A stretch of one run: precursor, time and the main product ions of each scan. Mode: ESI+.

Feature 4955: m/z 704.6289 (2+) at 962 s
pk 105.070 63,
pk 106.073 37,
pk 358.309 53,
pk 359.313 100,
pk 360.316 54,
pk 384.327 39,
pk 385.329 93,
pk 386.332 76,
pk 402.356 50,
pk 403.362 36

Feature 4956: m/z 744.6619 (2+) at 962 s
pk 59.061 12,
pk 105.070 56,
pk 131.086 20,
pk 355.299 15,
pk 382.311 14,
pk 384.326 100,
pk 386.341 80,
pk 399.337 23,
pk 401.352 45,
pk 403.368 21

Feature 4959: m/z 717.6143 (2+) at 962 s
pk 105.070 100,
pk 122.097 22,
pk 359.313 24,
pk 382.310 22,
pk 384.326 87,
pk 385.328 46,
pk 386.342 24,
pk 387.345 33,
pk 401.352 34,
pk 417.347 21

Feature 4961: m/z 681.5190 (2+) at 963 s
pk 55.054 1,
pk 83.085 2,
pk 95.085 1,
pk 100.112 45,
pk 117.139 8,
pk 184.073 5,
pk 364.357 24,
pk 364.403 1,
pk 381.384 100,
pk 645.629 47

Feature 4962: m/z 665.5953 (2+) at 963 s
pk 83.085 7,
pk 100.112 96,
pk 105.070 7,
pk 117.138 20,
pk 364.356 24,
pk 366.372 21,
pk 381.384 100,
pk 383.399 95,
pk 384.325 9,
pk 647.644 63

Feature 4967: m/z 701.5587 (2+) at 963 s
pk 105.070 24,
pk 117.070 15,
pk 131.085 19,
pk 145.101 7,
pk 184.073 13,
pk 355.299 13,
pk 367.299 5,
pk 384.326 100,
pk 401.352 46,
pk 665.596 8

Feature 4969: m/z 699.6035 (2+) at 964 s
pk 86.097 9,
pk 105.070 35,
pk 122.097 10,
pk 131.085 11,
pk 184.073 100,
pk 382.310 14,
pk 384.326 51,
pk 399.338 17,
pk 401.352 19,
pk 417.340 9

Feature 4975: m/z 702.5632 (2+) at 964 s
pk 105.070 53,
pk 117.070 18,
pk 131.085 21,
pk 358.310 100,
pk 375.337 23,
pk 384.326 86,
pk 385.329 48,
pk 401.352 36,
pk 402.355 20,
pk 639.580 12

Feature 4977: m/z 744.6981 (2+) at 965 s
pk 105.070 54,
pk 122.097 19,
pk 131.085 14,
pk 382.309 16,
pk 384.326 100,
pk 386.342 87,
pk 399.338 16,
pk 401.352 54,
pk 403.368 27,
pk 663.574 15

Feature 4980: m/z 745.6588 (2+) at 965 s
pk 105.070 54,
pk 131.085 21,
pk 355.296 18,
pk 384.325 100,
pk 385.330 50,
pk 386.341 35,
pk 387.344 26,
pk 401.353 53,
pk 402.356 19,
pk 665.596 17

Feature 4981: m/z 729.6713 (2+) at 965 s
pk 105.070 28,
pk 117.070 16,
pk 131.085 19,
pk 184.074 12,
pk 384.326 100,
pk 385.329 50,
pk 401.352 54,
pk 402.356 30,
pk 412.357 40,
pk 429.384 24

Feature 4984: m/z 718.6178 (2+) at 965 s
pk 105.070 100,
pk 106.073 34,
pk 131.085 24,
pk 184.073 62,
pk 359.313 30,
pk 384.325 54,
pk 385.329 54,
pk 402.354 35,
pk 408.535 20,
pk 628.803 19

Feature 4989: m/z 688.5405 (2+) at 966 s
pk 105.070 45,
pk 117.070 8,
pk 131.085 10,
pk 184.073 52,
pk 355.300 10,
pk 358.310 100,
pk 375.336 23,
pk 384.326 60,
pk 401.352 24,
pk 639.581 11

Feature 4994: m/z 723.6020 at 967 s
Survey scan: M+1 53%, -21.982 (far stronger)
pk 83.052 3,
pk 86.096 6,
pk 146.982 7,
pk 184.074 10,
pk 321.330 3,
pk 344.122 3,
pk 355.400 3,
pk 540.471 15,
pk 716.735 3,
pk 723.600 100

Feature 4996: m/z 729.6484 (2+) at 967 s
pk 105.070 41,
pk 117.070 22,
pk 131.085 28,
pk 184.073 12,
pk 384.325 100,
pk 385.329 68,
pk 401.353 43,
pk 402.355 27,
pk 412.357 52,
pk 429.387 21

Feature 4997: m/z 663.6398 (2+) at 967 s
pk 91.998 11,
pk 100.112 48,
pk 117.139 8,
pk 173.984 7,
pk 252.940 6,
pk 355.002 6,
pk 364.357 26,
pk 381.384 100,
pk 495.266 17,
pk 645.626 36

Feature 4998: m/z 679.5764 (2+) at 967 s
pk 86.096 7,
pk 100.112 16,
pk 125.000 5,
pk 184.073 100,
pk 185.077 10,
pk 379.367 12,
pk 381.384 16,
pk 397.378 8,
pk 643.608 9,
pk 679.574 98

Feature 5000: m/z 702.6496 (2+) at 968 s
pk 105.070 50,
pk 117.070 13,
pk 131.085 16,
pk 184.073 13,
pk 358.310 100,
pk 375.336 26,
pk 384.326 79,
pk 385.329 29,
pk 401.352 38,
pk 402.356 15

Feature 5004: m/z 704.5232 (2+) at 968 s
pk 105.070 66,
pk 106.073 25,
pk 184.073 95,
pk 358.310 50,
pk 359.313 100,
pk 360.317 54,
pk 384.326 30,
pk 385.329 63,
pk 386.332 55,
pk 402.356 30

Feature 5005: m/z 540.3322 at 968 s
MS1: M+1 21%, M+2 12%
pk 52.958 80,
pk 143.973 97,
pk 270.068 93,
pk 314.292 100

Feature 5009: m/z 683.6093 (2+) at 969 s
pk 100.112 40,
pk 105.070 24,
pk 117.070 16,
pk 131.085 18,
pk 381.384 29,
pk 382.387 56,
pk 383.390 40,
pk 384.326 100,
pk 401.352 30,
pk 647.635 56

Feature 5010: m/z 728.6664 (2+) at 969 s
pk 105.070 21,
pk 117.070 12,
pk 131.085 15,
pk 145.102 6,
pk 184.073 9,
pk 355.299 15,
pk 367.298 4,
pk 384.326 100,
pk 401.352 47,
pk 665.594 8

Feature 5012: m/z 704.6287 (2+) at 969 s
pk 105.070 48,
pk 106.073 22,
pk 184.073 100,
pk 358.310 35,
pk 359.313 75,
pk 360.316 44,
pk 384.326 23,
pk 385.329 52,
pk 386.332 39,
pk 402.356 27

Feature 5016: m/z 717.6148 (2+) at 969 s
pk 105.070 51,
pk 131.085 13,
pk 184.073 100,
pk 358.310 26,
pk 359.314 36,
pk 376.340 14,
pk 384.326 52,
pk 385.329 28,
pk 401.353 21,
pk 402.357 17

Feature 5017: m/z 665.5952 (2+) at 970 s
pk 83.085 4,
pk 100.112 87,
pk 117.139 18,
pk 131.086 4,
pk 364.358 23,
pk 366.373 22,
pk 381.384 100,
pk 383.399 87,
pk 384.326 11,
pk 647.644 59

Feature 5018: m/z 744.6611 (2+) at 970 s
pk 60.081 14,
pk 105.070 57,
pk 117.070 16,
pk 131.085 24,
pk 382.310 17,
pk 384.325 100,
pk 386.341 88,
pk 399.336 16,
pk 401.353 58,
pk 403.368 19

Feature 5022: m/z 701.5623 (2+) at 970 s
pk 105.070 25,
pk 117.070 14,
pk 131.085 18,
pk 145.101 7,
pk 184.073 42,
pk 355.299 15,
pk 367.299 5,
pk 384.326 100,
pk 401.352 47,
pk 665.596 8

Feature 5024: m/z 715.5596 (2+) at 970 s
pk 58.065 6,
pk 59.061 11,
pk 86.096 7,
pk 105.070 5,
pk 184.073 100,
pk 185.077 5,
pk 384.326 6,
pk 385.328 5,
pk 386.340 4,
pk 402.354 3

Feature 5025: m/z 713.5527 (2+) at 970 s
pk 86.096 8,
pk 105.070 2,
pk 125.000 3,
pk 140.941 2,
pk 184.073 100,
pk 185.076 4,
pk 272.411 2,
pk 337.152 2,
pk 384.325 2,
pk 414.371 2

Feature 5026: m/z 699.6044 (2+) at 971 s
pk 105.070 80,
pk 117.070 16,
pk 122.097 16,
pk 131.085 20,
pk 184.073 63,
pk 382.310 38,
pk 384.327 100,
pk 399.336 34,
pk 401.354 36,
pk 417.348 27

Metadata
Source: Homo sapiens
Acquired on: Thermo Q Exactive Orbitrap
Method: reversed phase C30, positive mode
Strain: A549
Time: 24 hours
Genotype: wild type
Material: lung cancer cells
This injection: chromatography: Reversed phase; Phenomenex Kinetex C18 (150 x 2.1mm,2.6um)
Dataset: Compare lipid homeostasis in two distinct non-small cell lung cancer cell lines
